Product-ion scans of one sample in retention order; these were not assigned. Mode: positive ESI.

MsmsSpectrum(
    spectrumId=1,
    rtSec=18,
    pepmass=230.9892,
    peaks={116.068: 29, 142.085: 25, 143.004: 16, 143.088: 17, 161.041: 12, 176.040: 17, 185.017: 13, 185.128: 15, 185.949: 14, 212.003: 19, 213.090: 16, 214.058: 19, 229.155: 86, 230.988: 100}
)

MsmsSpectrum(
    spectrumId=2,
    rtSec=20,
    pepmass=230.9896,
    peaks={116.074: 40, 127.038: 46, 160.050: 46, 175.039: 51, 176.036: 38, 179.011: 46, 180.006: 39, 188.051: 38, 189.006: 42, 212.009: 61, 215.064: 49, 221.024: 58, 229.087: 95, 230.988: 100}
)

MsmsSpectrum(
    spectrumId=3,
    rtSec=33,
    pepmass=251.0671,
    peaks={84.047: 11, 91.040: 16, 104.959: 11, 108.916: 12, 127.120: 9, 136.059: 23, 161.011: 9, 162.094: 42, 186.077: 9, 205.029: 12, 226.954: 10, 229.020: 12, 234.948: 17, 251.068: 100}
)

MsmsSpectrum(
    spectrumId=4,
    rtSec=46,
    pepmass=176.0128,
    peaks={87.007: 50, 106.988: 33, 125.004: 100, 130.981: 33, 133.004: 42, 138.948: 43, 151.040: 65, 156.955: 35, 157.092: 53, 157.901: 35, 158.006: 55, 158.974: 35, 160.074: 92, 176.013: 85}
)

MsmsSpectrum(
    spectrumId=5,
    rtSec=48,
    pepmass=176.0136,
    peaks={82.073: 80, 99.004: 61, 119.086: 73, 125.002: 100, 125.060: 63, 129.981: 88, 133.978: 73, 156.963: 95, 157.957: 80, 158.003: 56, 159.973: 51, 163.030: 73, 170.965: 88, 174.070: 51}
)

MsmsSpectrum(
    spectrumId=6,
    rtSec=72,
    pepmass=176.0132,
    peaks={106.983: 23, 124.998: 22, 132.041: 23, 141.954: 15, 142.077: 23, 145.029: 47, 146.040: 42, 147.045: 16, 149.009: 21, 157.984: 48, 157.999: 33, 159.044: 27, 166.999: 24, 176.010: 100}
)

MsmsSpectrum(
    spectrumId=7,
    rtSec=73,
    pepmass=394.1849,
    peaks={128.109: 10, 147.043: 44, 171.063: 19, 189.078: 19, 190.090: 17, 191.086: 9, 232.096: 89, 233.099: 14, 234.075: 100, 273.016: 11, 290.162: 30, 291.160: 13, 308.171: 100, 377.906: 12}
)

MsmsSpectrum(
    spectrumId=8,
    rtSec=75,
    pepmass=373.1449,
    peaks={119.051: 8, 135.076: 6, 136.026: 6, 147.005: 6, 147.043: 100, 148.048: 19, 193.089: 6, 195.063: 8, 211.090: 11, 213.124: 6, 239.027: 7, 312.160: 8, 327.161: 9, 354.891: 12}
)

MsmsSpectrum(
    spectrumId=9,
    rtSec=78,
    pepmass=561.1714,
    peaks={118.065: 4, 144.078: 4, 146.060: 19, 147.044: 18, 170.059: 5, 188.069: 100, 189.071: 13, 205.097: 80, 206.100: 9}
)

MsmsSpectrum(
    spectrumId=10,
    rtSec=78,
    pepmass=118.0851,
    peaks={78.984: 9, 91.055: 10, 118.084: 100}
)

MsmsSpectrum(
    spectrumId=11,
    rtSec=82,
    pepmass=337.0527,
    peaks={85.027: 3, 87.046: 1, 105.033: 7, 106.038: 2, 128.059: 1, 146.982: 1, 147.041: 12, 176.071: 6, 253.067: 1, 265.032: 2, 312.022: 1, 319.045: 1, 329.162: 2, 337.053: 100}
)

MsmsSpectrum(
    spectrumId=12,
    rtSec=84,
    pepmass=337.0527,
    peaks={84.083: 2, 105.032: 7, 118.891: 2, 119.048: 2, 147.045: 28, 164.045: 1, 176.072: 2, 177.022: 2, 191.068: 2, 228.934: 2, 289.122: 2, 294.937: 2, 296.016: 2, 337.054: 100}
)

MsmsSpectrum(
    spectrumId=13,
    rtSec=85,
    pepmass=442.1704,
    peaks={147.044: 9, 192.035: 6, 220.058: 13, 230.080: 6, 234.076: 7, 235.085: 10, 236.089: 14, 237.089: 6, 274.073: 9, 280.118: 20, 281.121: 13, 371.029: 5, 397.123: 11, 442.172: 100}
)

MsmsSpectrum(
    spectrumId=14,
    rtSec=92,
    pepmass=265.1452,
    peaks={111.963: 11, 116.089: 9, 117.037: 10, 145.031: 34, 147.047: 14, 177.054: 100, 178.040: 13, 178.060: 13, 185.096: 10, 196.089: 10, 201.060: 9, 218.079: 11, 232.044: 13, 248.128: 9}
)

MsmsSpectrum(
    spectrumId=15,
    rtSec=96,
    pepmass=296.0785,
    peaks={105.033: 100, 106.036: 11, 161.012: 7, 163.039: 47, 219.016: 7, 231.053: 6, 233.035: 4, 237.033: 7, 264.058: 9, 273.021: 6, 273.064: 42, 274.034: 5, 294.156: 4}
)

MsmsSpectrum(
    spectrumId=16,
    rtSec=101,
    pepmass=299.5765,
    peaks={110.979: 8, 178.030: 10, 193.018: 11, 193.049: 80, 194.052: 10, 206.032: 13, 219.019: 11, 224.976: 7, 237.025: 22, 242.044: 6, 279.062: 100, 288.067: 15, 288.286: 9, 297.116: 7}
)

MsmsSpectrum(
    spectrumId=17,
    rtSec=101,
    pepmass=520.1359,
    peaks={85.029: 9, 129.054: 5, 193.049: 100, 194.054: 12, 215.033: 10, 219.018: 6, 309.030: 5, 331.100: 16, 355.102: 27, 356.108: 7, 411.059: 8, 501.159: 5, 520.134: 72}
)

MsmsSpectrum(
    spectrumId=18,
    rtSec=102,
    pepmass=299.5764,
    peaks={127.082: 9, 129.055: 9, 133.026: 9, 177.054: 8, 193.049: 50, 194.053: 16, 252.001: 10, 270.062: 9, 278.933: 9, 279.060: 100, 281.048: 8, 285.035: 8, 288.069: 36, 297.071: 19}
)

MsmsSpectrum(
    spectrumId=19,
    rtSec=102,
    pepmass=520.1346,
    peaks={85.029: 8, 129.054: 6, 178.033: 5, 193.049: 99, 194.050: 6, 209.044: 19, 215.028: 19, 331.098: 23, 355.103: 31, 356.101: 8, 501.158: 7, 520.133: 100}
)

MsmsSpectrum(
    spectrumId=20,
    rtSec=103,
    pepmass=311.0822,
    peaks={85.029: 13, 97.028: 17, 105.033: 21, 133.028: 13, 152.019: 12, 193.050: 65, 215.040: 22, 219.021: 25, 270.010: 16, 279.065: 100, 285.031: 13, 288.069: 30, 294.073: 13, 297.072: 22}
)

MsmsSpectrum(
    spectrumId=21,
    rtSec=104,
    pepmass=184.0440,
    peaks={84.959: 10, 91.052: 15, 97.968: 25, 98.976: 9, 113.963: 27, 119.053: 10, 131.976: 24, 140.993: 10, 141.958: 33, 156.979: 9, 159.969: 100, 165.006: 9, 170.040: 21, 175.983: 11}
)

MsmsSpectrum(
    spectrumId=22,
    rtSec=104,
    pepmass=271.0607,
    peaks={91.054: 100, 92.057: 15, 134.044: 24, 158.997: 8, 192.031: 8, 208.010: 7, 212.038: 24, 228.031: 14, 246.043: 41, 250.034: 7, 252.087: 12, 264.052: 76, 265.061: 9, 271.057: 20}
)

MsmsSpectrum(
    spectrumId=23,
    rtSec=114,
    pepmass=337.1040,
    peaks={147.075: 6, 161.006: 6, 171.111: 6, 195.018: 6, 203.037: 10, 207.062: 17, 237.025: 6, 241.036: 8, 268.038: 7, 299.046: 6, 300.073: 7, 313.088: 6, 335.090: 7, 337.108: 100}
)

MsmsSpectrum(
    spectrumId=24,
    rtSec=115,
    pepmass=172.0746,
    peaks={88.953: 14, 97.011: 29, 129.985: 12, 130.009: 69, 144.082: 10, 148.019: 100, 149.936: 11, 150.017: 35, 153.951: 6, 158.055: 14, 166.000: 27, 172.073: 50}
)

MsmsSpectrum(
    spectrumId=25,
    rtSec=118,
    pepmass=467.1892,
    peaks={97.031: 6, 107.084: 5, 133.056: 4, 135.116: 38, 137.129: 6, 143.011: 5, 145.049: 5, 153.128: 100, 154.129: 10, 171.144: 6, 229.078: 5, 289.051: 5, 465.129: 17, 467.185: 25}
)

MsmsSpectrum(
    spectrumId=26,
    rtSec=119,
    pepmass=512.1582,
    peaks={175.039: 13, 187.038: 8, 229.086: 100, 230.089: 14, 391.138: 17, 512.160: 6}
)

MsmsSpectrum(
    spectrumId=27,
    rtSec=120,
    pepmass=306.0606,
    peaks={207.053: 14, 214.046: 32, 216.067: 11, 230.055: 14, 242.049: 44, 244.061: 14, 245.077: 11, 260.000: 14, 260.057: 47, 260.095: 11, 266.076: 17, 275.055: 12, 285.057: 13, 288.051: 100}
)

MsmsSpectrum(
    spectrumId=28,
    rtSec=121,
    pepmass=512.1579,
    peaks={173.060: 4, 175.040: 18, 187.039: 13, 229.084: 100, 230.089: 15, 231.095: 5, 251.070: 6, 281.074: 4, 359.038: 4, 391.134: 10, 509.144: 5, 512.158: 8}
)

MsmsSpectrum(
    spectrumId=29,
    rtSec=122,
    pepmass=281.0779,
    peaks={79.056: 13, 97.993: 17, 128.055: 13, 134.058: 24, 162.018: 14, 191.029: 31, 230.092: 14, 247.054: 19, 247.136: 14, 251.043: 16, 251.089: 13, 269.061: 20, 272.119: 17, 281.075: 100}
)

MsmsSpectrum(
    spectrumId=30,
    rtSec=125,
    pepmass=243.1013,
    peaks={131.047: 48, 132.052: 28, 138.078: 20, 153.066: 26, 159.043: 33, 173.062: 66, 177.069: 22, 189.054: 100, 193.061: 20, 201.050: 26, 205.061: 20, 211.086: 28, 224.096: 28, 230.073: 31}
)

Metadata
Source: Citrus sinensis
Instrument: maXis 4G
Preparation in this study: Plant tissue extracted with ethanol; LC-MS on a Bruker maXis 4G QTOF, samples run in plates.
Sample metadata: strain: Parson Brown; health: Non-Survivor; hlb disease rating: 1; genotype: rootstock: Sour Orange; material: Roots
Project: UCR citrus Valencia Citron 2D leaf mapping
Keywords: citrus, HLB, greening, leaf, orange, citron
